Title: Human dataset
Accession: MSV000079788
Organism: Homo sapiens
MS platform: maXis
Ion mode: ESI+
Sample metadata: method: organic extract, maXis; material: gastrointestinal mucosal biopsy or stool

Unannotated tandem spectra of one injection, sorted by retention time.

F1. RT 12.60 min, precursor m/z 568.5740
<mz>97.068 100.082 125.098 132.106 135.118 197.076 240.268 250.267 252.274 253.269 254.286 264.273 265.278 266.283 270.283 273.022 275.825 278.286 282.281 283.286 284.277 296.297 300.292 301.301 302.297 303.127 312.327 314.305 315.316 436.199 460.512 502.530 506.532 552.537 557.963 568.577</mz>
<intensity>10 11 11 13 10 10 9 11 9 11 16 25 9 20 11 9 9 13 100 37 8 16 91 16 17 10 20 9 11 9 8 10 8 10 13 19</intensity>

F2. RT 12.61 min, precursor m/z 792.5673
<mz>184.075 185.078 605.555 606.558 651.539 652.544</mz>
<intensity>100 7 15 8 25 10</intensity>

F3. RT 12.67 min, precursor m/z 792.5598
<mz>184.074 185.077 605.552 606.554 651.536 652.539 653.546</mz>
<intensity>100 6 12 7 47 21 5</intensity>

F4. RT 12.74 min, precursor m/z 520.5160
<mz>79.969 93.070 120.965 139.911 154.080 164.156 167.072 184.077 193.198 197.079 227.253 236.060 250.255 251.240 252.272 253.276 256.265 262.276 264.272 265.272 267.169 268.262 271.141 274.237 279.280 282.282 282.768 283.287 308.303 356.174 418.226 490.506 502.490 518.369 518.465</mz>
<intensity>5 8 5 4 5 5 5 18 6 4 6 5 9 4 19 7 6 4 100 31 4 5 4 4 5 25 4 5 4 4 4 5 4 4 4</intensity>

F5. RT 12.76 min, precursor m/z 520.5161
<mz>252.270 264.272 265.274 282.283 283.289</mz>
<intensity>13 100 20 13 5</intensity>

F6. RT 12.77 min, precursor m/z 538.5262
<mz>252.271 264.273 265.275 282.283</mz>
<intensity>11 100 19 15</intensity>

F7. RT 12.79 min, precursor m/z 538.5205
<mz>252.269 264.271 265.272 282.280 283.283 520.510</mz>
<intensity>20 100 33 27 4 4</intensity>

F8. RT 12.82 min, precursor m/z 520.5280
<mz>252.276 264.276 265.279 282.287 283.290</mz>
<intensity>12 100 22 15 4</intensity>

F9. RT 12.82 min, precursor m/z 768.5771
<mz>119.088 184.078 185.082 203.185 267.275 269.233 330.286 341.314 342.319 361.279 627.552 628.555 629.558</mz>
<intensity>4 100 4 8 6 5 8 38 16 5 86 41 8</intensity>

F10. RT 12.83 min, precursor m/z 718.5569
<mz>111.120 121.106 123.122 184.079 221.230 239.242 240.248 247.247 265.258 294.203 308.302 313.287 339.299 506.497 575.514 577.410 577.534 577.638 578.534 578.620 579.543 718.565</mz>
<intensity>7 8 8 12 5 10 6 6 11 5 8 15 5 4 4 5 100 5 48 6 12 4</intensity>

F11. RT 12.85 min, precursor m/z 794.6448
<mz>184.083 185.088 186.090 654.589 794.644</mz>
<intensity>100 10 5 5 13</intensity>

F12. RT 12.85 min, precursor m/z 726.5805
<mz>109.105 119.093 123.134 124.120 127.114 133.112 135.121 137.139 149.149 152.169 159.128 161.147 167.145 199.154 205.205 273.214 280.279 306.302 337.290 338.296 339.306 339.398 361.292 363.309 364.291 390.296 391.303 392.292 463.469 491.491 560.539 567.373 585.548 587.561 588.595 606.411</mz>
<intensity>22 13 14 14 11 11 25 13 13 14 16 11 11 11 11 17 15 11 87 36 36 16 66 100 24 30 11 15 12 12 14 12 18 22 16 18</intensity>

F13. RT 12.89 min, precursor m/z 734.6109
<mz>133.105 183.052 183.071 184.083 185.083 186.092 200.020 247.145 313.351 339.103 341.314 361.293 378.297 479.344 496.359 590.605</mz>
<intensity>9 6 4 100 11 4 4 4 4 4 7 28 7 7 5 5</intensity>

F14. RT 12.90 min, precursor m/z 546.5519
<mz>94.070 101.074 107.091 114.135 121.104 135.123 169.109 184.080 185.085 189.180 209.199 221.786 250.264 262.264 263.270 264.280 265.028 265.288 270.075 280.276 281.289 282.295 284.306 312.305 379.307 433.400 516.601 543.427 543.541 544.413 544.510</mz>
<intensity>7 4 6 6 5 5 4 5 4 5 5 4 10 100 28 21 5 6 5 38 6 5 7 5 5 5 6 5 4 4 5</intensity>

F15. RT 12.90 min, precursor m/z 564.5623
<mz>250.264 262.266 263.268 264.281 265.285 280.277 282.290</mz>
<intensity>12 100 19 23 6 14 5</intensity>

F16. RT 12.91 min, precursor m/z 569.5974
<mz>95.057 97.072 108.095 114.097 123.123 129.942 136.123 150.131 155.103 174.909 184.223 191.189 205.208 225.228 226.258 239.273 252.277 253.283 262.267 263.265 264.283 265.283 266.293 270.291 281.282 282.294 283.292 284.304 300.303 301.306 301.341 312.341 317.317 356.389 544.928 551.596</mz>
<intensity>10 11 12 12 10 12 9 9 10 12 9 9 9 10 10 11 15 16 26 22 20 19 9 11 16 100 24 9 57 29 9 28 10 9 10 18</intensity>

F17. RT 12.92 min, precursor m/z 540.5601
<mz>109.106 252.280 253.286 254.296 256.276 257.278 264.281 265.283 266.296 267.299 282.291 283.294 284.308 285.314 302.320 504.538 505.542 522.548 523.550 524.556</mz>
<intensity>5 11 4 10 30 10 100 32 40 8 18 5 56 5 8 7 6 61 25 5</intensity>

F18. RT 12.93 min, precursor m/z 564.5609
<mz>250.265 252.280 262.265 263.269 264.281 265.283 280.275 281.277 282.292 283.295 284.309 290.298 300.303 528.533 546.552</mz>
<intensity>17 10 100 19 95 26 22 7 22 5 5 5 4 5 5</intensity>

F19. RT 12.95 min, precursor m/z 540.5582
<mz>109.105 252.279 254.295 256.274 257.278 264.280 265.281 266.295 267.299 282.288 284.307 285.310 302.318 504.533 522.546 523.549 524.553 540.556</mz>
<intensity>4 4 10 70 9 18 5 65 10 5 99 24 14 10 100 38 6 4</intensity>

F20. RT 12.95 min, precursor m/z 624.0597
<mz>393.988 456.006 478.009 540.029 558.039 622.056</mz>
<intensity>4 4 6 15 5 100</intensity>

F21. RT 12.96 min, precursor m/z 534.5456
<mz>95.995 96.085 97.056 97.101 123.054 138.142 236.249 238.261 239.075 239.239 252.277 254.293 256.274 262.267 263.259 264.277 265.279 266.298 278.296 278.341 278.918 279.302 280.276 282.168 282.293 284.305 285.305 296.310 339.311 345.328 359.345 461.323 502.518 504.546 531.409 531.495</mz>
<intensity>7 6 7 9 7 7 5 7 5 5 10 11 6 5 5 100 6 9 41 7 7 17 20 7 16 6 6 11 6 5 5 6 6 5 9 5</intensity>

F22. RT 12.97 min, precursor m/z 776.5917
<mz>93.075 105.075 107.057 107.095 108.088 117.077 121.103 125.004 129.073 133.112 134.108 161.138 184.081 185.084 186.080 193.852 294.327 307.308 325.324 335.798 385.289 386.293 387.295 392.308 392.351 393.309 408.276 420.337 636.539 637.573 637.653 664.191 765.852 773.618 773.811 774.729</mz>
<intensity>6 5 5 7 5 6 5 5 7 6 9 6 100 11 7 6 7 8 5 5 58 31 5 13 5 7 5 6 5 5 6 5 6 16 6 7</intensity>

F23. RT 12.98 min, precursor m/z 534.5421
<mz>111.125 132.093 177.169 183.073 193.212 211.214 236.214 239.255 252.277 254.253 256.270 256.302 264.148 264.277 265.092 266.290 267.305 278.242 278.293 279.296 280.271 280.346 282.289 284.300 296.301 297.304 298.283 333.715 456.351 479.265 504.520 509.605 520.527 522.536 531.401 534.535</mz>
<intensity>8 9 7 9 10 8 9 9 20 8 9 11 10 83 7 19 9 10 100 35 37 7 14 18 23 9 8 7 8 8 11 12 7 15 11 7</intensity>

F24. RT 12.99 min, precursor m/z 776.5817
<mz>95.089 107.088 109.106 119.090 133.105 136.024 146.993 147.118 163.122 177.132 184.079 185.082 186.089 187.163 198.954 213.183 215.152 227.150 244.175 265.261 292.224 307.307 308.305 311.328 325.702 385.285 385.368 386.286 387.296 388.309 391.295 392.303 635.557 636.572 637.569 773.620</mz>
<intensity>8 7 12 9 9 8 8 13 7 8 100 22 15 10 10 10 8 14 8 7 7 23 7 7 7 84 8 33 17 7 9 38 20 10 14 17</intensity>

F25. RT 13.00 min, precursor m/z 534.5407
<mz>121.102 133.106 155.036 167.059 170.136 183.175 198.077 229.215 233.168 250.269 252.283 264.057 264.276 265.277 266.291 268.273 278.248 278.291 279.294 280.269 280.303 282.287 296.306 297.309 325.314 327.357 379.342 397.317 418.176 490.526 502.498 515.029 520.519 531.409 532.501 534.534</mz>
<intensity>6 6 5 5 8 6 5 5 5 6 8 6 100 8 10 5 4 73 14 9 6 16 13 6 5 6 4 6 4 5 4 5 4 5 6 11</intensity>

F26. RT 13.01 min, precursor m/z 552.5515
<mz>250.261 252.275 264.277 265.280 266.293 278.293 279.295 282.287 296.302 516.525 534.541</mz>
<intensity>13 12 83 21 11 100 24 11 16 4 7</intensity>

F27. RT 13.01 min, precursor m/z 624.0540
<mz>393.984 478.004 540.023 558.035 622.049</mz>
<intensity>4 7 12 4 100</intensity>

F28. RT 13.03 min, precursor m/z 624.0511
<mz>393.983 478.002 540.022 558.031 622.049</mz>
<intensity>5 5 13 5 100</intensity>

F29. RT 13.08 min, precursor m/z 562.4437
<mz>384.335 414.345 415.342 452.383 470.404 471.410 508.460 509.457 510.462 526.468 527.473 527.556 528.470 562.441</mz>
<intensity>4 17 8 4 35 18 42 23 4 100 36 6 7 13</intensity>

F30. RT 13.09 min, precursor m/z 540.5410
<mz>121.102 146.061 161.030 187.120 188.051 236.237 239.289 252.305 254.245 254.285 256.275 257.175 264.270 264.310 265.275 266.284 266.325 268.302 272.262 282.283 283.283 284.295 296.296 298.270 299.311 300.290 301.296 303.306 311.311 323.241 465.379 472.494 502.509 502.518 523.530 537.545</mz>
<intensity>6 8 10 7 6 9 7 7 8 6 16 6 100 8 9 21 6 44 11 42 35 15 7 7 21 71 10 7 6 7 7 7 7 7 9 7</intensity>

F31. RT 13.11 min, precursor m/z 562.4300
<mz>215.138 220.200 222.744 222.958 258.189 260.195 262.244 263.254 280.254 282.205 283.114 284.288 323.190 410.340 414.328 457.658 470.391 471.391 508.441 509.452 509.501 516.680 524.553 526.453 526.928 527.455 528.452 528.517 559.244 559.375 559.508 559.581 560.194 560.408 560.506 562.428</mz>
<intensity>10 8 10 12 10 8 10 8 8 10 10 8 12 12 33 8 62 15 63 25 13 8 11 100 9 34 16 9 9 23 50 9 8 20 59 25</intensity>

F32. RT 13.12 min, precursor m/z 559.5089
<mz>131.085 137.129 201.089 216.055 219.145 263.255 264.271 280.974 281.251 295.289 301.297 322.255 328.338 363.281 393.145 414.364 420.370 428.219 470.469 471.418 473.367 496.136 503.446 508.443 522.561 524.795 526.449 527.461 552.192 556.471 557.342 557.477 559.508</mz>
<intensity>4 4 5 3 3 3 3 4 3 2 4 4 4 4 2 4 3 4 4 4 3 3 3 3 3 5 7 6 2 3 4 3 100</intensity>

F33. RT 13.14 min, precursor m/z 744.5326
<mz>95.084 109.096 123.111 133.094 137.128 138.130 147.105 149.125 151.145 161.123 184.068 263.228 267.259 306.269 337.261 341.304 603.516 604.522 605.525 606.524</mz>
<intensity>6 9 7 4 5 5 4 4 4 5 17 5 8 6 5 5 100 43 13 8</intensity>

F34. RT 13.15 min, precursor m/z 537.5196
<mz>162.088 252.260 264.260 265.266 281.286 282.271 283.271 284.277 299.296 300.286 323.224 535.308 537.522</mz>
<intensity>5 9 36 5 20 100 27 9 22 10 5 6 6</intensity>

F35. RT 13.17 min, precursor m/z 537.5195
<mz>83.027 227.228 239.233 252.263 253.258 254.239 254.284 264.260 265.264 280.248 281.054 281.286 282.270 283.272 284.284 284.319 299.297 300.292 301.290 318.320 482.425 502.483 534.368 535.311</mz>
<intensity>5 5 7 9 5 5 5 45 9 4 4 13 100 18 12 4 17 10 5 4 4 5 4 11</intensity>

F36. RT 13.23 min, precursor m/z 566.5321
<mz>236.229 252.260 253.263 264.260 265.263 282.271</mz>
<intensity>8 18 6 100 24 21</intensity>

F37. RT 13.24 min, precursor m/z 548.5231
<mz>109.097 165.158 170.187 224.232 227.875 236.226 237.237 252.261 264.260 264.301 265.263 282.268 283.272 291.146 490.314 493.982 503.411 546.371 548.530</mz>
<intensity>4 5 6 9 4 7 5 15 100 5 16 17 8 5 4 6 4 5 7</intensity>

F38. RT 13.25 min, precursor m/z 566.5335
<mz>236.229 252.260 264.260 265.263 282.269</mz>
<intensity>5 13 100 21 19</intensity>

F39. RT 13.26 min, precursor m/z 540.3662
<mz>55.999 97.060 128.074 138.088 162.088 167.139 175.147 189.146 199.101 202.147 219.148 252.258 253.264 256.256 264.258 265.262 266.280 282.184 282.272 283.273 284.282 300.283 323.229 325.749 335.213 341.292 414.260 416.351 468.284 484.312 487.335 490.491 498.149 537.379 537.596 540.367</mz>
<intensity>6 9 8 8 7 6 7 10 7 6 6 15 7 6 42 6 9 7 18 7 11 7 16 6 6 6 6 7 9 6 7 6 7 6 6 100</intensity>

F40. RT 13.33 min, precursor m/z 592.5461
<mz>250.244 262.244 262.285 263.248 264.261 280.253 281.255 557.517 574.536</mz>
<intensity>10 100 5 17 5 16 6 4 9</intensity>
